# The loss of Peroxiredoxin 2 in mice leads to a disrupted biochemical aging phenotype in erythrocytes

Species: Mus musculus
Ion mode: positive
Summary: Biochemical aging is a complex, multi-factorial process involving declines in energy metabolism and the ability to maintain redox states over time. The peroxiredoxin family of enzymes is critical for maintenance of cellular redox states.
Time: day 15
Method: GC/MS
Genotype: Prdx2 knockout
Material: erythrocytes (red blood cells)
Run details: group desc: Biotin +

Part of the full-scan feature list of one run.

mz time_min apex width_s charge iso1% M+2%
254.4 3.02 5.9e5 2 - - -
114.4 3.03 2.7e6 2 - - -
184.7 3.03 4.6e6 2 - - -
112.2 3.03 1.0e6 2 - - -
171.0 3.04 7.9e5 2 - - -
235.3 3.04 5.0e5 3 - - -
187.9 3.04 3.7e8 1 - - -
167.3 3.04 1.7e6 1 - - -
191.1 3.06 3.0e6 1 - - -
220.0 3.06 2.0e6 1 - - -
221.1 3.06 6.3e7 1 1 19 11
205.1 3.06 4.9e6 1 1 25 19
219.6 3.06 2.3e6 1 - - -
95.2 3.06 1.3e6 1 - - -
187.2 3.07 1.5e6 3 - - -
130.1 3.13 3.1e6 1 - - -
144.1 3.13 1.2e6 1 - - -
151.1 3.15 1.2e6 1 - - -
244.1 3.15 4.8e5 1 1 15 8
147.1 3.19 6.4e6 1 1 17 8
153.0 3.19 3.8e6 1 1 16 -
66.1 3.19 8.0e5 1 - - -
181.0 3.19 6.6e5 1 1 22 -
93.0 3.19 4.6e5 1 - - -
152.0 3.19 3.7e5 1 - - -
155.0 3.19 1.4e6 1 1 13 6
52.1 3.19 4.4e5 1 - - -
89.1 3.20 6.9e5 1 1 12 -
56.1 3.20 4.3e5 1 - - -
116.1 3.21 5.0e5 2 - - -
151.0 3.30 4.7e5 1 1 20 -
56.1 3.30 9.8e5 1 - - -
69.0 3.30 8.0e5 1 - - -
144.1 3.30 5.2e5 1 1 16 -
59.1 3.30 3.8e5 2 - - -
89.1 3.32 1.2e6 1 1 10 7
146.0 3.37 4.5e5 1 - - -
147.1 3.38 7.9e6 1 1 16 9
203.2 3.38 8.4e5 1 1 21 19
131.1 3.38 4.6e5 1 1 15 -
66.1 3.38 7.8e5 1 - - -
114.1 3.38 5.1e5 1 - - -
170.2 3.39 3.5e5 1 - - -
58.1 3.40 1.2e7 1 - - -
101.1 3.40 6.8e6 1 - - -
86.1 3.40 3.3e6 2 - - -
56.1 3.40 9.5e5 2 - - -
72.1 3.40 2.5e6 2 - - -
143.2 3.41 6.6e5 1 - - -
73.0 3.42 2.5e7 1 1 11 25
144.1 3.42 1.1e7 1 1 11 5
159.1 3.42 6.2e6 1 1 21 6
102.1 3.42 4.2e6 1 - - -
69.1 3.42 3.2e6 1 - - -
142.8 3.42 7.3e5 1 - - -
142.0 3.42 5.8e5 2 - - -
131.1 3.42 4.5e5 1 - - -
115.0 3.42 3.5e5 2 - - -
70.0 3.42 2.0e7 1 1 6 -
116.1 3.42 4.1e6 1 1 11 5
158.2 3.42 2.1e6 1 - - -
59.1 3.42 1.9e6 1 - - -
100.0 3.42 1.2e6 1 - - -
103.1 3.42 1.2e6 1 - - -
68.1 3.42 1.1e6 1 - - -
61.0 3.42 6.6e5 1 - - -
64.5 3.42 6.0e5 2 - - -
55.1 3.42 5.6e5 1 - - -
57.1 3.42 4.9e5 2 - - -
85.1 3.42 4.5e5 1 - - -
60.1 3.42 4.4e5 1 - - -
174.1 3.42 3.9e5 1 - - -
157.3 3.42 4.6e5 1 - - -
130.1 3.45 3.4e6 1 1 12 4
158.1 3.45 6.1e5 1 - - -
99.0 3.50 6.1e5 1 - - -
174.1 3.50 1.8e7 1 1 19 10
130.1 3.50 2.2e6 1 - - -
117.1 3.50 8.0e5 1 - - -
58.1 3.50 7.3e5 2 - - -
171.8 3.50 4.9e5 2 - - -
115.1 3.50 3.5e5 1 - - -
100.0 3.51 1.6e7 1 1 10 5
73.0 3.51 1.5e7 1 1 8 -
59.1 3.51 5.6e6 1 1 6 4
86.1 3.51 3.5e6 1 1 8 7
173.3 3.51 2.3e6 1 - - -
189.2 3.51 9.1e5 1 - - -
131.1 3.51 8.0e5 1 - - -
172.2 3.51 6.7e5 1 - - -
114.1 3.51 5.9e5 1 - - -
116.1 3.51 5.1e5 1 - - -
79.5 3.51 4.3e5 1 - - -
54.2 3.52 6.3e5 1 - - -
56.1 3.52 1.3e7 1 - - -
71.1 3.52 5.7e6 1 - - -
113.1 3.52 4.3e6 1 - - -
70.1 3.52 2.0e6 1 - - -
55.1 3.52 7.8e5 1 - - -
112.1 3.52 5.3e5 1 - - -
163.1 3.54 1.1e6 1 - - -
171.1 3.55 3.1e6 1 1 18 -
170.1 3.56 4.1e5 2 - - -
127.9 3.56 3.8e5 1 - - -
158.1 3.57 2.0e7 1 1 14 4
143.0 3.57 2.9e6 1 - - -
58.1 3.57 2.1e6 1 - - -
98.1 3.57 1.6e6 1 - - -
114.1 3.57 1.4e6 1 - - -
141.7 3.57 1.4e6 2 - - -
71.2 3.57 1.4e6 1 - - -
84.1 3.57 9.9e5 1 - - -
101.1 3.57 9.5e5 1 - - -
64.3 3.57 6.9e5 2 1 7 18
99.2 3.57 6.5e5 1 - - -
173.2 3.57 5.1e5 2 - - -
68.1 3.57 4.7e5 1 - - -
85.2 3.57 3.5e5 1 - - -
140.4 3.57 3.5e5 2 - - -
73.0 3.57 7.1e7 1 1 8 3
144.1 3.57 6.3e7 1 1 12 4
59.1 3.57 1.1e7 1 1 7 3
72.1 3.57 7.7e6 1 - - -
70.1 3.57 4.5e6 1 - - -
102.1 3.57 4.4e6 1 1 12 5
100.1 3.57 3.6e6 1 - - -
142.4 3.57 3.5e6 1 - - -
57.1 3.57 2.1e6 1 - - -
56.1 3.57 2.0e6 1 - - -
86.1 3.57 2.0e6 1 - - -
157.2 3.57 1.5e6 2 - - -
55.1 3.57 1.4e6 1 - - -
156.2 3.57 1.1e6 1 - - -
128.2 3.57 8.2e5 1 - - -
64.6 3.57 7.9e5 2 1 6 -
69.1 3.57 7.3e5 2 - - -
116.1 3.57 5.7e5 1 1 17 10
115.1 3.57 4.6e5 2 - - -
54.1 3.57 4.6e5 1 - - -
87.1 3.57 4.4e5 1 - - -
130.1 3.57 4.1e5 1 - - -
72.0 3.67 4.4e6 1 - - -
87.1 3.67 3.4e6 1 1 6 1
58.1 3.67 2.6e6 1 - - -
74.1 3.67 6.2e5 2 - - -
73.0 3.68 5.3e6 2 - - -
130.1 3.68 3.8e6 1 1 12 4
158.2 3.68 7.2e5 1 1 13 7
59.1 3.68 5.2e5 2 - - -
116.1 3.68 4.3e5 2 - - -
281.1 3.70 1.9e6 1 1 27 18
86.1 3.71 4.3e7 1 1 6 -
58.1 3.71 5.1e6 1 - - -
56.1 3.71 2.4e6 1 - - -
84.9 3.71 2.0e6 2 - - -
57.2 3.71 1.4e6 1 - - -
70.1 3.71 1.1e6 1 - - -
84.0 3.71 9.8e5 1 - - -
71.1 3.71 5.1e5 1 - - -
221.1 3.72 3.0e6 1 - - -
222.2 3.72 8.7e5 1 - - -
223.2 3.72 4.2e5 1 1 19 -
133.1 3.72 4.0e5 2 1 18 -
115.1 3.89 1.5e6 2 1 13 -
100.1 3.89 4.9e5 2 1 15 14
84.1 3.89 3.8e5 2 - - -
58.1 3.90 1.8e7 2 1 4 -
86.1 3.90 7.8e6 1 1 7 1
72.1 3.90 4.3e6 2 - - -
69.0 3.90 3.3e6 1 - - -
56.1 3.90 3.0e6 2 - - -
183.1 3.90 2.8e6 1 1 6 1
126.0 3.90 2.7e6 1 1 8 1
57.2 3.90 1.5e6 2 - - -
85.1 3.90 1.3e6 2 - - -
169.1 3.90 1.1e6 1 1 15 -
78.0 3.90 9.7e5 2 - - -
198.2 3.90 9.3e5 1 1 13 -
70.1 3.90 8.5e5 2 - - -
71.1 3.90 8.2e5 1 - - -
54.1 3.90 3.6e5 1 - - -
75.1 3.96 7.8e5 1 - - -
72.1 4.04 2.9e6 1 - - -
58.1 4.04 1.1e6 1 - - -
86.2 4.04 8.4e5 1 - - -
126.1 4.04 7.7e5 2 1 7 -
56.1 4.04 6.4e5 1 - - -
72.1 4.09 1.7e6 2 - - -
221.1 4.09 7.7e5 1 1 20 16
145.6 4.09 7.2e5 1 - - -
168.2 4.09 3.5e5 1 - - -
73.0 4.09 1.9e7 1 1 8 6
147.1 4.09 1.4e7 1 1 15 8
174.1 4.09 3.4e6 1 1 16 9
151.0 4.09 3.1e6 1 1 16 8
262.2 4.09 3.0e6 1 1 26 18
77.0 4.09 2.6e6 1 1 8 5
100.0 4.09 1.9e6 1 1 12 8
146.1 4.09 1.6e6 1 - - -
266.1 4.09 1.2e6 1 - - -
131.1 4.09 1.1e6 1 - - -
145.1 4.09 6.7e5 1 - - -
167.9 4.09 6.0e5 2 1 13 -
59.1 4.09 5.6e5 1 - - -
158.1 4.09 5.2e5 1 - - -
133.1 4.09 5.1e5 1 - - -
150.1 4.09 4.9e5 1 - - -
261.6 4.09 4.6e5 1 - - -
86.1 4.09 4.4e5 1 - - -
224.1 4.09 4.3e5 1 1 23 7
267.1 4.09 4.1e5 1 - - -
117.0 4.09 3.7e5 1 - - -
58.2 4.09 3.6e5 1 - - -
115.0 4.09 3.6e5 1 - - -
207.1 4.16 1.2e6 2 1 21 11
86.1 4.23 7.7e5 1 1 10 -
72.1 4.28 6.9e5 2 - - -
207.1 4.33 9.7e5 2 1 20 16
174.2 4.35 6.7e5 1 1 18 9
130.1 4.35 6.4e5 1 - - -
146.2 4.37 6.6e5 2 - - -
73.0 4.37 2.0e7 1 1 8 11
147.1 4.37 1.4e7 1 1 15 7
117.1 4.37 1.1e7 1 1 10 4
191.2 4.37 2.8e6 1 - - -
190.1 4.37 1.8e6 1 - - -
66.1 4.37 1.4e6 1 - - -
133.1 4.37 1.1e6 1 1 10 10
145.9 4.37 1.1e6 2 - - -
59.1 4.37 1.0e6 1 - - -
192.2 4.37 7.2e5 1 - - -
88.1 4.37 6.4e5 1 1 13 6
131.0 4.37 6.3e5 1 - - -
116.0 4.37 5.7e5 2 - - -
219.1 4.37 5.6e5 1 - - -
55.1 4.37 5.0e5 1 - - -
71.1 4.37 4.9e5 1 - - -
58.1 4.37 4.9e5 2 - - -
145.0 4.37 3.8e5 2 - - -
72.1 4.38 1.1e6 2 - - -
145.5 4.38 3.5e5 2 - - -
73.0 4.48 1.3e7 1 1 8 5
147.1 4.48 3.1e6 1 1 15 6
103.1 4.48 2.3e6 1 1 13 6
192.1 4.48 1.8e6 1 1 20 8
77.0 4.48 1.5e6 2 1 7 5
72.1 4.48 1.0e6 2 - - -
272.1 4.48 6.4e5 1 1 16 13
188.2 4.48 5.6e5 2 - - -
242.1 4.48 4.6e5 1 1 15 11
59.1 4.48 4.2e5 1 1 11 17
100.1 4.48 4.9e5 1 - - -
56.1 4.48 4.3e5 2 - - -
72.1 4.62 4.2e5 2 - - -
147.1 4.62 4.0e6 1 1 14 7
73.0 4.62 2.8e6 2 - - -
217.2 4.62 4.5e5 1 - - -
143.1 4.70 2.2e6 1 1 16 -
75.0 4.70 1.1e6 1 - - -
188.2 4.70 4.3e5 1 - - -
84.9 4.75 4.5e7 1 - - -
86.1 4.76 2.4e8 2 1 12 -
83.3 4.76 2.8e6 2 - - -
50.3 4.76 1.2e6 2 - - -
195.9 4.76 1.2e6 2 - - -
98.1 4.76 6.1e5 2 - - -
196.4 4.76 2.4e6 2 - - -
195.3 4.76 1.3e6 2 - - -
169.2 4.76 9.8e5 2 - - -
144.1 4.76 7.4e5 2 - - -
194.2 4.76 6.9e5 2 - - -
62.1 4.76 6.6e5 2 - - -
106.1 4.76 5.1e5 2 - - -
193.3 4.76 4.1e5 1 - - -
148.1 4.76 4.0e5 2 - - -
73.0 4.77 2.1e8 2 1 9 6
85.5 4.77 1.9e8 1 - - -
198.1 4.77 6.5e7 2 1 12 4
77.0 4.77 6.5e7 2 1 12 4
58.1 4.77 4.6e7 2 - - -
56.1 4.77 3.9e7 2 - - -
72.1 4.77 3.8e7 2 - - -
57.1 4.77 2.6e7 2 - - -
70.1 4.77 2.6e7 2 - - -
127.1 4.77 1.6e7 2 1 9 5
120.0 4.77 1.3e7 2 1 11 6
71.1 4.77 1.1e7 2 - - -
130.1 4.77 1.1e7 2 1 16 5
69.0 4.77 1.0e7 2 - - -
170.1 4.77 7.3e6 2 1 10 4
76.0 4.77 7.0e6 1 - - -
59.1 4.77 6.7e6 2 - - -
255.1 4.77 6.1e6 2 1 15 6
55.1 4.77 5.5e6 2 - - -
113.1 4.77 5.5e6 2 1 16 7
54.1 4.77 4.3e6 2 - - -
63.0 4.77 4.1e6 2 - - -
143.0 4.77 3.1e6 2 - - -
99.1 4.77 2.8e6 2 - - -
126.1 4.77 2.3e6 2 - - -
100.0 4.77 2.2e6 2 - - -
149.1 4.77 2.0e6 2 1 13 5
83.0 4.77 2.0e6 3 - - -
270.2 4.77 1.9e6 2 1 25 5
68.1 4.77 1.6e6 2 - - -
81.0 4.77 1.6e6 2 - - -
107.0 4.77 1.5e6 2 - - -
97.1 4.77 1.3e6 2 - - -
104.1 4.77 1.2e6 2 - - -
50.9 4.77 1.1e6 1 - - -
119.0 4.77 1.1e6 1 - - -
135.1 4.77 1.0e6 2 1 13 11
53.1 4.77 1.0e6 2 - - -
269.2 4.77 9.9e5 2 - - -
61.1 4.77 9.7e5 2 - - -
60.1 4.77 9.4e5 2 - - -
82.1 4.77 9.1e5 2 - - -
207.1 4.77 8.2e5 2 - - -
145.2 4.77 7.5e5 2 - - -
125.2 4.77 7.3e5 1 - - -
64.1 4.77 7.3e5 2 - - -
90.1 4.77 7.1e5 2 - - -
111.1 4.77 6.9e5 2 - - -
112.2 4.77 6.8e5 1 - - -
254.3 4.77 6.2e5 1 - - -
96.1 4.77 6.1e5 2 - - -
103.1 4.77 6.0e5 1 - - -
241.2 4.77 5.8e5 2 1 22 -
168.5 4.77 5.8e5 2 - - -
185.1 4.77 5.4e5 2 - - -
67.1 4.77 5.3e5 2 - - -
66.0 4.77 4.8e5 2 - - -
134.1 4.77 4.8e5 2 - - -
80.1 4.77 4.7e5 2 - - -
108.1 4.77 4.3e5 2 - - -
102.1 4.77 4.2e5 2 - - -
89.1 4.77 3.9e5 2 - - -
52.1 4.77 3.9e5 2 - - -
91.0 4.77 3.8e5 2 - - -
101.1 4.77 3.8e5 2 - - -
109.0 4.77 3.7e5 2 - - -
110.1 4.77 3.5e5 2 - - -
116.1 4.77 5.0e6 2 1 14 12
195.0 4.77 1.1e6 3 - - -
147.1 4.78 1.2e6 2 - - -
170.2 4.80 6.4e5 1 - - -
55.1 4.88 6.6e5 1 - - -
67.1 4.88 6.3e5 1 - - -
82.1 4.88 5.1e5 1 - - -
81.1 4.88 3.6e5 1 - - -
143.1 4.90 2.0e6 1 1 15 7
75.0 4.90 7.9e5 2 - - -
72.1 4.90 4.4e5 3 - - -
195.1 4.91 1.0e7 1 1 8 1
167.1 4.91 2.3e6 1 1 5 -
56.1 4.91 1.7e6 1 - - -
70.1 4.91 1.3e6 1 - - -
69.1 4.91 1.3e6 2 - - -
194.1 4.91 8.5e5 1 - - -
166.2 4.91 5.8e5 1 - - -
54.1 4.91 4.9e5 1 - - -
68.2 4.91 4.7e5 1 - - -
141.2 4.91 4.4e5 1 - - -
193.2 4.91 4.0e5 1 - - -
83.1 4.91 3.6e5 1 - - -
55.2 4.92 4.4e5 2 - - -
73.0 4.93 2.7e6 2 - - -
102.1 4.93 2.4e6 1 - - -
147.1 4.93 1.4e6 2 1 18 10
103.1 4.93 4.1e5 1 - - -
146.5 4.94 3.9e5 1 - - -
147.2 5.01 5.2e5 3 - - -
73.0 5.03 2.0e6 3 1 12 -
130.2 5.03 5.0e5 1 - - -
188.2 5.03 4.1e5 1 1 22 -
100.1 5.09 9.9e5 1 1 8 -
86.1 5.11 1.8e6 1 1 6 -
72.1 5.12 3.5e5 3 - - -
191.2 5.14 4.8e5 1 - - -
195.2 5.18 1.1e6 1 1 12 2
56.1 5.18 7.4e5 1 - - -
210.2 5.18 6.8e5 1 1 18 -
69.1 5.18 5.7e5 1 - - -
70.1 5.18 5.0e5 1 - - -
209.2 5.18 4.9e5 1 - - -
84.1 5.30 5.2e5 1 1 12 -
65.1 5.33 4.1e5 1 - - -
105.1 5.33 3.6e5 1 - - -
91.1 5.33 3.2e6 1 - - -
92.1 5.33 1.9e6 1 1 9 -
148.2 5.33 9.1e5 1 1 11 -
77.0 5.33 4.7e5 2 - - -
90.2 5.33 3.5e5 2 - - -
241.0 5.40 4.3e5 2 1 12 10
73.1 5.43 5.8e6 1 1 8 10
221.1 5.43 2.3e6 1 1 21 11
147.1 5.43 1.3e6 1 1 18 11
225.1 5.43 6.7e5 1 - - -
336.2 5.43 5.8e5 1 1 31 20
72.1 5.43 5.6e5 2 - - -
